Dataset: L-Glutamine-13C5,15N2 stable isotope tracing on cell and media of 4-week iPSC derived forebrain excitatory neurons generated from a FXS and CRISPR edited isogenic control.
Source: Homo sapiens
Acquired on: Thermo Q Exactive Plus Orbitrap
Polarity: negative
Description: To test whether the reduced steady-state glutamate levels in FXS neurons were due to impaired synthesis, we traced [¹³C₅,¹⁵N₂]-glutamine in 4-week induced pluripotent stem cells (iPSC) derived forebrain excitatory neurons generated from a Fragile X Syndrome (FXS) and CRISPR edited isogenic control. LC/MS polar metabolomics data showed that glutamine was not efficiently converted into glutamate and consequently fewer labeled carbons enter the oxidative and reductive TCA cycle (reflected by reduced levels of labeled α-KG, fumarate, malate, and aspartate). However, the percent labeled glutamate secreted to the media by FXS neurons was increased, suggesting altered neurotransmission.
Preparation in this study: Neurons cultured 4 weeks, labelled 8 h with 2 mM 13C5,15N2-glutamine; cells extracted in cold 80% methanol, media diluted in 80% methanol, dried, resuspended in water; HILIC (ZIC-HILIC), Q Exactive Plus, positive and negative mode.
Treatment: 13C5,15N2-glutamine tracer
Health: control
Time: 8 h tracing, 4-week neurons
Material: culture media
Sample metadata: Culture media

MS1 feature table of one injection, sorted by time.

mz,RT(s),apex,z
502.012,291,2.5e5,1
170.996,291,2.5e5,-
154.946,291,1.4e5,-
194.905,292,1.0e5,-
657.099,294,3.0e5,1
199.037,294,9.5e4,-
328.066,294,8.7e4,-
251.071,295,2.4e5,1
162.022,295,1.4e5,-
328.025,295,9.2e4,-
267.066,296,8.1e5,1
160.061,296,3.0e5,-
270.976,296,1.4e5,-
288.986,296,9.7e4,-
146.045,296,9.1e4,-
489.035,297,1.3e5,1
588.127,299,2.9e5,1
91.039,299,1.8e5,-
299.066,299,1.3e5,-
79.954,299,1.1e5,-
525.126,301,8.6e4,-
187.041,302,1.0e5,-
89.026,304,9.6e4,-
89.020,304,9.1e4,-
566.145,304,5.3e5,1
239.105,304,9.9e4,-
107.024,305,7.4e5,-
81.044,305,7.4e5,-
110.035,305,5.9e5,-
95.024,305,5.7e5,-
108.019,305,5.0e5,-
116.024,305,3.2e5,-
94.003,305,3.1e5,-
225.089,305,3.0e5,-
114.018,305,3.0e5,-
152.046,305,2.9e5,-
165.077,305,2.5e5,-
150.030,305,2.4e5,-
138.030,305,2.3e5,-
164.082,305,2.1e5,-
166.061,305,2.1e5,-
228.089,305,2.1e5,-
178.061,305,1.8e5,-
176.082,305,1.7e5,-
174.078,305,1.7e5,-
76.987,305,1.6e5,-
162.078,305,1.6e5,-
98.035,305,1.5e5,-
230.105,305,1.4e5,-
205.073,305,1.4e5,-
137.046,305,1.3e5,-
188.093,305,1.2e5,-
135.019,305,1.2e5,-
153.030,305,1.1e5,-
223.074,305,1.1e5,-
229.084,305,1.1e5,-
242.105,305,1.1e5,-
257.115,305,8.9e4,-
162.030,305,8.7e4,-
322.069,305,1.6e5,-
419.043,305,9.4e4,-
79.955,307,3.1e5,-
146.965,308,1.2e5,-
735.272,308,8.7e4,-
136.051,309,6.6e5,-
75.007,309,3.2e5,-
103.039,309,2.6e5,-
110.071,309,1.8e5,-
236.974,309,1.5e5,-
237.130,309,1.1e5,-
80.964,311,4.1e5,-
154.061,311,2.1e5,-
237.211,311,1.9e5,-
209.948,311,1.5e5,-
197.069,311,8.5e4,-
115.058,312,1.3e5,-
212.075,312,1.3e5,-
180.077,312,1.1e5,-
237.057,312,9.8e4,-
144.066,314,8.5e4,-
76.969,315,6.7e5,-
80.964,315,4.3e5,-
122.975,315,2.7e5,-
152.082,315,1.5e5,-
114.018,316,2.7e5,-
236.972,316,2.5e5,-
117.019,316,2.1e5,-
137.046,316,1.1e5,-
219.077,316,1.1e5,-
218.068,316,8.2e4,-
238.107,318,9.9e4,-
241.092,318,9.6e4,-
237.143,318,8.2e4,-
240.084,319,9.1e4,-
260.077,321,1.3e5,-
175.062,322,7.5e5,-
90.008,322,6.9e5,-
162.066,322,6.9e5,-
198.078,322,6.6e5,-
144.056,322,6.4e5,-
172.062,322,6.1e5,-
189.078,322,5.7e5,-
112.016,322,5.6e5,-
146.071,322,5.6e5,-
202.073,322,5.3e5,-
235.076,322,5.1e5,-
187.062,322,4.8e5,-
160.051,322,4.7e5,-
93.008,322,4.7e5,-
146.035,322,4.6e5,-
173.046,322,4.6e5,-
177.077,322,4.4e5,-
213.089,322,4.2e5,-
149.046,322,4.2e5,-
173.082,322,4.2e5,-
183.067,322,4.0e5,-
184.062,322,4.0e5,-
164.046,322,3.5e5,-
225.089,322,3.4e5,-
200.094,322,3.4e5,-
135.055,322,3.4e5,-
210.078,322,3.3e5,-
119.024,322,3.2e5,-
190.073,322,3.2e5,-
185.082,322,3.2e5,-
158.046,322,3.1e5,-
119.060,322,3.0e5,-
161.082,322,2.9e5,-
212.094,322,2.9e5,-
191.057,322,2.8e5,-
135.030,322,2.7e5,-
120.019,322,2.5e5,-
123.019,322,2.5e5,-
174.078,322,2.4e5,-
196.063,322,2.3e5,-
162.078,322,2.2e5,-
228.089,322,2.2e5,-
174.067,322,2.2e5,-
203.093,322,2.2e5,-
191.093,322,2.0e5,-
199.062,322,2.0e5,-
135.067,322,1.9e5,-
230.104,322,1.7e5,-
176.082,322,1.5e5,-
223.073,322,1.5e5,-
151.062,322,1.5e5,-
176.057,322,1.4e5,-
253.086,322,1.2e5,-
177.041,322,1.1e5,-
94.040,322,1.0e5,-
135.019,322,1.0e5,-
187.097,322,8.2e4,-
236.977,322,2.5e5,-
137.103,324,6.2e5,-
80.964,324,4.5e5,-
237.065,324,4.0e5,-
237.115,324,3.6e5,-
113.019,324,2.5e5,-
115.026,324,1.8e5,-
436.167,324,1.4e5,-
267.073,324,2.8e5,-
131.083,325,7.2e5,-
156.006,325,4.2e5,-
157.009,325,1.2e5,-
478.189,325,2.3e5,-
158.013,326,1.2e5,-
160.019,326,1.1e5,-
237.107,327,6.0e5,-
462.193,327,9.1e4,-
112.016,328,6.1e5,-
237.068,328,5.3e5,-
299.092,328,2.8e5,-
113.013,328,1.9e5,-
93.970,328,1.4e5,-
157.003,328,1.4e5,-
275.048,328,1.4e5,-
103.998,328,1.1e5,-
114.023,328,1.1e5,-
132.090,328,9.7e4,-
131.083,329,7.7e5,-
126.904,329,2.0e5,-
97.044,329,1.1e5,-
124.051,331,7.8e5,-
149.046,331,7.5e5,-
82.040,331,7.2e5,-
198.078,331,7.2e5,-
162.066,331,7.1e5,-
146.035,331,6.9e5,-
189.077,331,6.7e5,-
110.035,331,6.5e5,-
95.024,331,6.4e5,-
144.056,331,6.3e5,-
98.023,331,6.1e5,-
93.008,331,6.1e5,-
187.062,331,6.0e5,-
146.071,331,5.9e5,-
173.046,331,5.6e5,-
177.077,331,5.6e5,-
173.082,331,5.5e5,-
119.024,331,5.2e5,-
